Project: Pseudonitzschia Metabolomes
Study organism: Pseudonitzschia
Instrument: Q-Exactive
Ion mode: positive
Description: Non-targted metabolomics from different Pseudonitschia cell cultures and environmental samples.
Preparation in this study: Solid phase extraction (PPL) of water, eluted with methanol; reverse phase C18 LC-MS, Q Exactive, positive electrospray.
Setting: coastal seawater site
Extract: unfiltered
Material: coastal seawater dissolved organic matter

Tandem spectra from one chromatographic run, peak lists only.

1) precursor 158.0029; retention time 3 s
78.9973 6
97.0077 43
106.9921 37
125.0027 100

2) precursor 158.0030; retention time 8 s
78.9972 7
97.0077 43
106.9920 38
125.0026 100

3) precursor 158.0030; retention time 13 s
78.9972 7
97.0077 45
106.9920 39
125.0026 100

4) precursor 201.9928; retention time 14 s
78.9973 10
97.0077 82
120.0237 33
130.0080 55
148.0186 100

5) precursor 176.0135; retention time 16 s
97.0077 27
106.9921 20
122.0194 100
125.0026 56
148.0190 4
158.0029 13
166.0292 4
176.0135 9

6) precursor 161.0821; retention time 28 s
79.0293 13
92.0495 10
93.0449 66
94.0401 4
95.0605 19
96.0445 28
105.0453 4
107.0604 5
108.0556 7
111.0555 10
119.0605 25
120.0558 93
121.0636 31
134.0715 14
136.0508 5
161.0826 100

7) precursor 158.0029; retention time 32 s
78.9971 22
97.0075 47
106.9918 87
125.0023 100

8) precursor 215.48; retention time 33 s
192.9776 100
198.9793 5
203.9717 10
210.9882 20

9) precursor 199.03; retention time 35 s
80.9481 9
82.9451 4
97.0077 18
106.9920 39
125.0026 100
158.0031 44
176.0136 30

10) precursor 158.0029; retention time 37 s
78.9971 8
97.0075 45
106.9918 43
125.0024 100

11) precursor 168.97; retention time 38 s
90.9768 30
100.0244 17
105.0033 9
110.0087 6
118.0350 9
128.0194 100
146.0300 29
154.0740 4
168.9665 27

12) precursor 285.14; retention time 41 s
90.9768 23
138.0549 1
185.0928 1
186.1003 1
195.1129 1
197.0923 13
212.9319 1
216.9487 3
224.1158 4
225.1238 5
226.1312 5
234.9596 2
239.1032 7
239.1388 5
241.0820 4
245.1134 7
252.1107 8
253.1180 1
267.1333 1
270.1210 14
281.1857 2
285.1443 100

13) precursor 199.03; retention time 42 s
97.0077 19
106.9920 40
125.0026 100
158.0031 42
176.0136 29

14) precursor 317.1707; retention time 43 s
186.1003 9
222.9613 12
230.0902 7
236.9770 4
245.1135 100
258.9575 12
264.9297 5
270.7895 4
273.9348 12
274.9501 14
282.9399 13
284.9344 4
288.9405 4
288.9679 5
291.9451 5
292.9183 6
293.9329 7
300.9505 4
302.9463 82
307.9373 7

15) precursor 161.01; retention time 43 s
78.9972 5
97.0077 21
102.0130 5
120.0236 45
137.9897 100
138.0340 22

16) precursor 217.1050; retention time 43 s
134.8528 3
151.9398 3
152.9380 4
174.9826 4
184.9374 14
186.9776 3
188.9728 2
189.0337 4
192.9777 7
193.8901 8
193.9787 39
196.9612 5
198.9530 19
198.9818 4
202.9037 5
202.9479 15
203.0157 3
206.9405 6
211.9897 8
214.9293 4
214.9721 6
217.1050 100

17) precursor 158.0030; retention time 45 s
78.9971 17
97.0076 47
106.9919 65
125.0024 100

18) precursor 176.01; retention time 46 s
78.9971 5
97.0076 27
106.9919 42
125.0024 100
158.0029 22
176.0134 13

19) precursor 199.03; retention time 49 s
97.0077 19
106.9921 39
125.0026 100
158.0031 42
176.0136 28
184.9693 6

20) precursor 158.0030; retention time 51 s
78.9971 17
97.0076 46
106.9918 62
125.0024 100

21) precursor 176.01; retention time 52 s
78.9971 5
97.0076 28
106.9919 46
125.0024 100
158.0028 24
176.0133 11

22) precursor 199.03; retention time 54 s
97.0077 19
106.9920 41
125.0026 100
158.0031 43
176.0136 28

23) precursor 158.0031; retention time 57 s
78.9971 16
97.0076 45
106.9918 65
125.0024 100

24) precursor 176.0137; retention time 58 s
78.9972 5
97.0076 28
106.9919 45
125.0024 100
148.0184 4
158.0029 24
176.0134 12

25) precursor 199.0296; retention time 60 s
97.0077 19
106.9920 42
125.0026 100
158.0030 44
176.0135 29

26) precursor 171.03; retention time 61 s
78.9973 11
97.0077 80
120.0237 47
130.0081 58
148.0186 100

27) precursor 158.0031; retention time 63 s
78.9972 15
97.0076 45
106.9919 64
125.0024 100

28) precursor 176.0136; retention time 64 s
78.9971 6
97.0076 28
106.9919 44
125.0024 100
148.0184 4
158.0029 24
176.0133 12

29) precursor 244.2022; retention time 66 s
84.0810 7
86.0966 9
100.1122 95
117.1388 5
128.0708 5
129.1024 6
209.1652 30
227.1759 24
244.2023 100

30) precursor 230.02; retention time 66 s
111.0234 14
121.0077 17
139.0183 34
179.0133 9
188.9975 5
207.0083 100

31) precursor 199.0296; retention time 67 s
97.0077 19
106.9920 41
125.0026 100
158.0030 43
176.0135 28

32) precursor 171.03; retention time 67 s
78.9973 10
97.0077 78
120.0237 44
130.0081 58
148.0186 100

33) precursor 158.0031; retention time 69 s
78.9971 15
97.0076 44
106.9918 63
125.0024 100

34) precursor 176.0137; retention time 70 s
78.9972 5
97.0076 27
106.9919 43
125.0025 100
148.0185 4
158.0029 23
176.0134 13

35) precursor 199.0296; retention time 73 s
97.0077 19
106.9920 41
125.0026 100
158.0030 43
176.0135 28

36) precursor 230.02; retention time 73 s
111.0234 13
121.0077 17
139.0183 33
179.0133 10
188.9975 6
207.0083 100

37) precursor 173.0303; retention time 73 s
99.0033 11
122.0193 64
132.0037 20
149.9406 10
150.0143 100

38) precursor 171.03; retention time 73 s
78.9972 9
97.0077 78
120.0237 45
130.0080 56
148.0186 100

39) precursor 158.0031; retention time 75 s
78.9971 16
97.0075 46
106.9918 65
125.0024 100

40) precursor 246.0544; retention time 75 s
95.0605 19
97.0762 5
109.0762 4
111.0554 13
135.0793 3
138.1027 30
152.0820 6
159.0228 3
161.0390 3
179.0497 3
200.0490 58
205.0290 10
218.0598 4
222.9324 3
222.9616 3
223.0396 6
246.0545 100

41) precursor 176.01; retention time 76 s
78.9972 5
97.0076 27
106.9919 43
125.0024 100
148.0184 4
158.0029 24
176.0134 13

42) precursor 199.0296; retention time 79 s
97.0077 18
106.9920 41
125.0026 100
158.0030 43
176.0135 28

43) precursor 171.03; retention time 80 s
78.9973 9
97.0077 78
120.0237 45
130.0081 56
148.0186 100

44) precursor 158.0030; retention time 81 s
78.9971 16
97.0076 46
106.9918 63
125.0024 100

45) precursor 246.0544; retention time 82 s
95.0605 17
97.0762 5
109.0762 4
111.0554 13
135.0792 3
138.1028 29
152.0821 6
159.0226 2
200.0491 57
218.0598 4
246.0546 100

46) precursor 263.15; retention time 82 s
186.1002 37
201.1236 100
202.1267 4
228.0870 8
235.1450 4
245.1127 11
248.1522 6
251.1392 6

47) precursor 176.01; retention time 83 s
78.9972 5
97.0076 27
106.9919 42
125.0024 100
148.0184 4
158.0029 24
176.0134 13

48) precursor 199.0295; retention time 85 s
97.0077 19
106.9920 40
125.0026 100
158.0030 43
176.0135 28

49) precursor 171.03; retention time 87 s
78.9973 10
97.0077 80
120.0237 47
130.0081 57
148.0186 100

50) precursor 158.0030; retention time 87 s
78.9972 17
97.0076 46
106.9919 64
125.0024 100

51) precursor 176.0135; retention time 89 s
78.9972 5
97.0076 27
106.9919 43
125.0024 100
148.0184 4
158.0029 24
176.0134 14

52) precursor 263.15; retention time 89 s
186.1002 39
201.1236 100
228.0870 8
248.1522 6
251.1392 8

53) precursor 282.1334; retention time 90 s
86.0966 3
105.0701 3
107.0857 2
120.0809 8
132.0809 2
149.0964 7
151.0757 7
152.1074 5
160.0760 3
178.0865 14
191.1068 5
194.1177 10
212.9323 3
218.1181 3
222.9614 5
224.0921 12
235.9930 5
236.1284 29
240.1234 6
254.0029 4
254.0614 2
282.1339 100

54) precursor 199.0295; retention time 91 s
97.0077 19
106.9920 40
125.0026 100
158.0031 44
176.0136 29

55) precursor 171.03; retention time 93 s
78.9973 9
97.0077 80
120.0237 46
130.0081 56
148.0186 100

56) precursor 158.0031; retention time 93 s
78.9972 15
97.0076 46
106.9918 61
125.0024 100

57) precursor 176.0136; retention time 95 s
78.9972 5
97.0076 27
106.9919 43
125.0025 100
148.0185 4
158.0029 24
176.0134 13

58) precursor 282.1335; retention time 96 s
94.0653 2
105.0700 2
107.0857 2
131.0858 2
132.0810 2
149.0963 8
151.0757 9
160.0759 4
176.1071 2
178.0865 15
191.1070 7
194.1178 11
212.9325 2
218.1181 3
222.1126 4
222.9619 2
224.0922 12
235.9930 3
236.1285 30
240.1234 6
264.1217 3
282.1337 100

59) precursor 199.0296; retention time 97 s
97.0077 18
106.9920 41
125.0026 100
158.0030 43
176.0135 29

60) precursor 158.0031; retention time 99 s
78.9971 13
97.0075 44
106.9918 59
125.0024 100

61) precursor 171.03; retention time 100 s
78.9973 10
97.0078 81
120.0237 46
130.0081 55
148.0187 100

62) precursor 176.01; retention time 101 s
78.9972 5
97.0076 27
106.9919 42
125.0024 100
148.0185 4
158.0029 24
176.0134 14

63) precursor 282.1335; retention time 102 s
80.0498 2
105.0701 2
107.0856 2
111.0807 2
131.0856 2
132.0809 3
149.0963 8
151.0756 9
160.0759 3
176.1071 3
178.0865 14
191.1068 6
194.1178 11
218.1180 3
222.1128 3
222.9616 2
224.0921 14
235.9928 2
236.1283 30
240.1231 6
264.1221 2
282.1336 100
